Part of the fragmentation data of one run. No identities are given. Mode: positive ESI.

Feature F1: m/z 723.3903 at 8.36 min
166.0800 : 7
179.0864 : 7
337.1064 : 28
445.2835 : 11
563.3703 : 8
667.3170 : 8
720.4718 : 8
720.5267 : 8
721.5280 : 13
723.3922 : 100

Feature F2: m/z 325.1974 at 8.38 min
93.0597 : 6
103.0332 : 9
155.1828 : 8
185.1362 : 7
196.1818 : 6
199.1687 : 9
223.0516 : 7
267.2687 : 8
283.2092 : 6
325.2019 : 100

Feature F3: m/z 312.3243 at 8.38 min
93.0683 : 9
151.1216 : 9
173.1181 : 10
196.1357 : 7
211.1243 : 7
214.2043 : 8
275.2863 : 9
293.2133 : 25
294.1962 : 9
312.3260 : 100

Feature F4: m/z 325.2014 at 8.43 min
97.1010 : 8
156.1882 : 4
173.0733 : 5
245.2335 : 6
265.2343 : 5
266.2454 : 4
289.2650 : 4
323.2305 : 7
323.2978 : 4
325.1998 : 100

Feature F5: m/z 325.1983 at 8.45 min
213.1880 : 4
253.9097 : 3
265.2189 : 4
291.2686 : 4
323.2089 : 3
323.2816 : 12
323.3175 : 9
323.3426 : 3
325.1991 : 100

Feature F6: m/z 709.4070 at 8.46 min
109.1085 : 13
339.2837 : 13
365.1079 : 12
366.1483 : 12
476.3447 : 22
653.3561 : 16
706.4908 : 13
707.3853 : 61
707.5305 : 18
709.4026 : 100

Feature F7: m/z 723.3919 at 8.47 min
465.2057 : 5
521.2814 : 6
555.1809 : 5
555.2121 : 7
611.2361 : 5
611.2803 : 9
667.3278 : 18
668.3293 : 5
720.5089 : 4
723.3877 : 100

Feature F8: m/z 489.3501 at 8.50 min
175.1110 : 8
241.1098 : 9
251.1538 : 7
299.2369 : 11
303.2298 : 13
320.2368 : 6
486.3635 : 21
487.3419 : 15
487.3710 : 20
489.3559 : 100

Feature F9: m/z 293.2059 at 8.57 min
93.0275 : 40
107.0545 : 37
123.1141 : 32
135.1166 : 50
175.1319 : 14
231.1971 : 26
243.1556 : 27
275.2008 : 45
276.1840 : 46
277.2130 : 100

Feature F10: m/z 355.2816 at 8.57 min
111.1061 : 17
155.1822 : 11
240.0615 : 11
257.0899 : 13
277.2066 : 14
336.3038 : 9
353.2849 : 14
353.3160 : 17
353.3709 : 20
355.2781 : 100

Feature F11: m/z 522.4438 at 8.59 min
107.0887 : 19
224.1995 : 100
225.2036 : 28
237.1986 : 36
242.2094 : 51
323.2901 : 19
504.3289 : 18
504.4410 : 25
505.3575 : 20
505.3874 : 24

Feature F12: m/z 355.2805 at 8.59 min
222.0611 : 100
229.1396 : 43
241.1861 : 32
247.2485 : 47
310.2805 : 65
336.2770 : 31
348.3067 : 26

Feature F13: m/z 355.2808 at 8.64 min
97.1049 : 100
107.0834 : 55
141.1466 : 49
167.1628 : 76
189.0763 : 81
284.2871 : 55
296.2621 : 63
335.2181 : 57
353.2933 : 78

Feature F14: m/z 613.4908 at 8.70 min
179.1222 : 23
261.2296 : 34
277.2113 : 59
295.2276 : 22
319.2597 : 69
320.2672 : 40
335.2607 : 47
353.2675 : 24
423.3610 : 100
424.3486 : 25

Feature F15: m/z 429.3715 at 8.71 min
105.0684 : 24
135.0619 : 22
165.0832 : 28
173.0949 : 25
177.0851 : 20
191.1041 : 27
245.2134 : 20
409.2917 : 34
409.3394 : 72
427.3563 : 100

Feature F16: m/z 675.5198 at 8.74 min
233.1791 : 7
323.2899 : 11
337.0697 : 8
337.1097 : 13
359.2284 : 7
365.1210 : 10
365.1453 : 14
672.4520 : 7
673.4869 : 30
675.5135 : 100

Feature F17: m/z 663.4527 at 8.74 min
327.0811 : 23
383.1253 : 23
383.1454 : 27
439.1988 : 61
440.2164 : 24
495.2562 : 76
496.2798 : 39
551.3334 : 100
552.3290 : 30
663.4623 : 99

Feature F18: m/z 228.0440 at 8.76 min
97.0538 : 81
109.0953 : 100
193.1233 : 61
212.1272 : 59

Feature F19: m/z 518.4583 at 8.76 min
138.1301 : 7
233.1120 : 14
235.1251 : 8
236.2001 : 6
253.1889 : 6
346.3082 : 8
402.3459 : 17
402.3665 : 25
420.3812 : 19
518.4563 : 100

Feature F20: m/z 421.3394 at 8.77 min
133.0771 : 39
149.0950 : 35
167.0378 : 45
177.1217 : 42
180.9882 : 100
237.0506 : 38
268.2155 : 38
276.1649 : 36
367.1515 : 39
419.2470 : 45

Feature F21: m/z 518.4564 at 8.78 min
159.1040 : 16
170.1200 : 16
175.0057 : 16
233.0905 : 21
233.1177 : 52
402.3710 : 67
403.3738 : 21
420.3806 : 35
421.3904 : 16
518.4604 : 100

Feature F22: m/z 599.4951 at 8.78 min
161.1179 : 9
201.1125 : 10
276.1077 : 8
279.2266 : 9
311.2756 : 10
317.1727 : 15
327.2541 : 17
335.2556 : 14
413.3800 : 10
599.4992 : 100

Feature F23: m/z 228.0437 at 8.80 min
105.0260 : 7
114.0356 : 7
173.0801 : 5
191.1407 : 7
198.1011 : 6
200.2003 : 13
208.0412 : 6
209.1428 : 18
228.0415 : 100

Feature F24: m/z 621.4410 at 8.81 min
194.1855 : 33
221.2128 : 36
237.1655 : 48
277.2197 : 39
319.1920 : 38
464.3830 : 37
618.4347 : 42
618.5017 : 44
619.4313 : 45
619.4796 : 100

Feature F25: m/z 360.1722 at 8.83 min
105.0361 : 19
163.0147 : 13
163.0309 : 9
163.0762 : 100
163.1142 : 11
211.2197 : 8
343.1539 : 18
358.2585 : 12
358.2855 : 10
358.3313 : 13

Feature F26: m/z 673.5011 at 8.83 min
320.1491 : 6
335.2194 : 7
374.2910 : 6
391.2460 : 9
442.3775 : 6
496.4273 : 7
541.3303 : 6
671.4507 : 30
671.4990 : 23
673.4978 : 100

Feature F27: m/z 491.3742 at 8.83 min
97.0987 : 14
99.0728 : 14
199.1492 : 17
206.1727 : 14
235.1935 : 12
238.1871 : 16
345.2673 : 14
475.3858 : 13
488.4268 : 22
491.3745 : 100

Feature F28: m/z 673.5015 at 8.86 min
109.0702 : 6
333.2094 : 7
378.2938 : 8
471.2988 : 7
541.3420 : 9
602.4952 : 7
670.4512 : 8
671.4457 : 21
671.4861 : 23
673.5018 : 100

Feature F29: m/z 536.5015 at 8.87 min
183.1314 : 30
203.1192 : 32
235.2104 : 31
245.2189 : 33
253.1667 : 34
282.2837 : 100
324.2943 : 33
518.5077 : 63
519.5042 : 33
534.4354 : 57

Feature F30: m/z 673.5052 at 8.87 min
197.0795 : 3
261.2061 : 3
291.1990 : 5
335.2172 : 7
377.3054 : 4
391.2513 : 3
618.5244 : 3
671.3943 : 4
671.4971 : 10
673.4978 : 100

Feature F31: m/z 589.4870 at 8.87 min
173.0995 : 20
192.1353 : 34
293.2546 : 22
295.2179 : 21
295.2562 : 51
308.2234 : 24
309.2401 : 26
323.2777 : 19
571.4699 : 23
589.4905 : 100

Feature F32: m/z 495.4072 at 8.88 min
93.0659 : 11
114.1203 : 10
213.1506 : 100
214.1536 : 17
230.1845 : 9
239.1649 : 16
297.2764 : 12
323.2966 : 83
324.2927 : 12
493.3781 : 47

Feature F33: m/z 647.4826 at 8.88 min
117.0810 : 11
279.2344 : 13
321.2802 : 11
323.2973 : 15
335.2493 : 16
337.0658 : 14
337.1028 : 40
391.2680 : 12
645.4761 : 35
647.4884 : 100

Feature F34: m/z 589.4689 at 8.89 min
192.1402 : 70
285.1793 : 49
290.2151 : 53
291.1922 : 46
295.2613 : 82
307.1881 : 53
309.2411 : 100
572.4752 : 47
587.3922 : 72
587.4503 : 47

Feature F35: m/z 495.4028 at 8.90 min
125.1037 : 19
177.1264 : 19
213.1114 : 33
213.1490 : 99
214.1416 : 27
224.1852 : 22
323.2127 : 19
323.2797 : 39
475.3842 : 23
493.3864 : 100

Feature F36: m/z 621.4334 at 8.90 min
253.1470 : 12
293.2190 : 13
338.2788 : 10
339.2985 : 11
367.2411 : 11
619.4020 : 12
619.4616 : 15
619.4888 : 16
619.5189 : 14
621.4383 : 100

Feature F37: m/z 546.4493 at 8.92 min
161.1248 : 60
177.1169 : 60
237.1802 : 59
261.1485 : 77
262.1522 : 68
278.2287 : 67
295.2025 : 72
323.3018 : 65
543.4058 : 83
544.4196 : 100

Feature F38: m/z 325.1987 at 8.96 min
157.1134 : 8
182.1225 : 9
278.7474 : 8
284.2913 : 6
323.1746 : 17
325.1949 : 100

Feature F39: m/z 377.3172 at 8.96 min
157.1093 : 19
191.1539 : 15
197.1301 : 22
251.1767 : 26
252.1779 : 23
253.1995 : 30
293.2159 : 25
375.1374 : 15
375.1643 : 16
377.3121 : 100

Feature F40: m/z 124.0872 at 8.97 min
123.1012 : 4
124.0339 : 3
124.0590 : 12
124.0867 : 100

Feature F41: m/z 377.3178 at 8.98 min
107.0874 : 33
125.1279 : 33
195.0891 : 19
251.1707 : 26
252.1755 : 32
253.1928 : 30
263.0436 : 21
294.2354 : 22
360.3725 : 21
377.3126 : 100

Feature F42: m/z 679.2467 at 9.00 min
185.1150 : 8
337.1002 : 54
338.1070 : 16
339.1066 : 10
365.1299 : 100
366.1472 : 23
367.1250 : 11
393.3281 : 10
676.4953 : 13
677.5226 : 17

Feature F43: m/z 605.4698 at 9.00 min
277.2164 : 50
278.2179 : 27
295.2527 : 28
311.2491 : 51
352.2536 : 27
365.1311 : 40
587.4553 : 100
588.4739 : 65
602.5183 : 27
605.4722 : 44

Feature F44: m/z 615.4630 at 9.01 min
277.2141 : 17
279.2291 : 23
323.2948 : 100
333.2015 : 22
335.2593 : 16
335.2659 : 21
339.2887 : 17
341.2834 : 27
342.2729 : 20
613.4706 : 41

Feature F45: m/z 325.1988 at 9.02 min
213.0614 : 11
264.1865 : 7
325.1941 : 100

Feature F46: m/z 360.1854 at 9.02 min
105.0296 : 31
162.9053 : 10
163.0763 : 100
164.0765 : 13
166.1684 : 5
278.2886 : 6
290.2113 : 9
325.1941 : 6

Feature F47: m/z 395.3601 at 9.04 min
117.0664 : 61
133.1061 : 100
159.0959 : 71
161.1282 : 68
186.1324 : 68
187.1477 : 84
249.1990 : 66
256.2072 : 69
377.3214 : 83
393.3138 : 62

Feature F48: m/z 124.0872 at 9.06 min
124.0629 : 16
124.0867 : 100

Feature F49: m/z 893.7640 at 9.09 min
163.1121 : 5
165.0962 : 17
205.1173 : 8
219.2051 : 4
284.2281 : 4
289.2094 : 5
366.2905 : 4
429.2770 : 6
429.3661 : 100
430.3739 : 28

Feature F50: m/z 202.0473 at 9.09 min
141.9199 : 12
162.9026 : 9
202.0485 : 100

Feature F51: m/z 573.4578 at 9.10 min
99.0426 : 11
189.1031 : 11
277.2216 : 11
281.2311 : 10
291.1873 : 19
317.2280 : 12
413.3702 : 16
436.3812 : 10
461.4009 : 12
573.4520 : 100

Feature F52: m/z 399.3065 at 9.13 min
139.1491 : 100
148.1197 : 87
163.0816 : 58
234.0484 : 79
321.2829 : 57
382.3091 : 43
394.3210 : 21
397.0822 : 43
397.2719 : 63

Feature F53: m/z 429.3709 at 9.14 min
87.0472 : 12
163.1102 : 31
165.0885 : 24
175.1136 : 9
177.0569 : 14
177.0910 : 15
247.1678 : 9
286.7466 : 10
303.2292 : 9
429.3658 : 100

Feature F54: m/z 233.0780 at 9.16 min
166.1166 : 10
233.0764 : 100

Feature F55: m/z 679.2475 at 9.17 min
165.1112 : 7
224.1987 : 6
293.2260 : 6
337.1019 : 61
338.1002 : 11
365.1323 : 100
367.1283 : 9
660.5746 : 7
677.4324 : 6
677.5354 : 12

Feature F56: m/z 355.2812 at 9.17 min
186.1536 : 12
223.0571 : 14
336.2844 : 6
353.4278 : 5
355.2788 : 100

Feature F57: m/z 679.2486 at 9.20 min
106.0602 : 5
337.0526 : 6
337.1031 : 35
338.0778 : 5
338.1127 : 8
351.1858 : 5
365.1378 : 100
366.1407 : 10
676.5207 : 8
676.5705 : 6

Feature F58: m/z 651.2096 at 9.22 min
97.0874 : 5
245.2327 : 5
261.2047 : 6
323.2878 : 9
335.2574 : 19
337.0510 : 16
337.1016 : 100
338.1089 : 35
617.5038 : 19
649.4726 : 11

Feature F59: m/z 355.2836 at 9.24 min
236.1448 : 100
295.2097 : 35
296.1579 : 53
337.2512 : 72
353.3517 : 52

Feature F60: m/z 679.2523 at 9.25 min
195.1055 : 7
337.1046 : 58
338.1075 : 14
364.9998 : 6
365.1338 : 100
366.1207 : 15
366.1427 : 28
435.2793 : 10
677.5060 : 30
677.5696 : 6

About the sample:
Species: Homo sapiens
MS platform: maXis
Preparation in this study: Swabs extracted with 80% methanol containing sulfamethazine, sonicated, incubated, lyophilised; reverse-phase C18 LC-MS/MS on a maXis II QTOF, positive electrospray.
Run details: extract: 80% methanol; treatment: decomposition of donor body outdoors; method: reverse phase C18, positive ESI, maXis II; clinical group: deceased; material: skin swab
Title: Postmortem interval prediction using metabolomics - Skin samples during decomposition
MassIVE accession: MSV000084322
